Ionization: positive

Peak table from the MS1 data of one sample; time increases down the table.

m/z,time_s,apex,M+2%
593.588,908,2.0e1,-
638.623,908,1.9e1,-
535.498,908,1.7e1,-
443.313,908,1.4e1,-
617.568,908,1.3e1,-
651.649,908,1.1e1,-
142.988,909,4.5e1,-
580.584,909,3.1e1,-
512.512,909,2.8e1,-
286.906,909,2.7e1,-
646.612,909,2.4e1,-
285.912,909,1.6e1,-
675.660,909,1.1e1,-
522.494,909,4.3e1,-
648.632,909,2.4e1,-
484.479,909,2.4e1,-
272.898,909,1.4e1,-
795.540,909,1.3e1,-
179.994,909,1.3e1,-
113.964,910,4.3e1,-
552.536,910,3.8e1,-
114.015,910,3.1e1,-
146.982,910,2.8e1,-
282.902,910,1.6e1,-
102.506,910,1.5e1,-
110.518,910,1.0e1,-
588.549,910,3.9e1,-
594.591,910,3.7e1,-
156.990,910,3.3e1,-
100.957,910,3.3e1,-
634.610,910,2.9e1,-
609.594,910,2.2e1,-
664.680,910,1.4e1,-
519.467,910,1.3e1,-
678.687,910,1.1e1,-
640.593,910,1.1e1,-
126.968,910,1.0e1,-
549.513,911,2.5e1,-
482.468,911,2.3e1,-
518.472,911,2.0e1,-
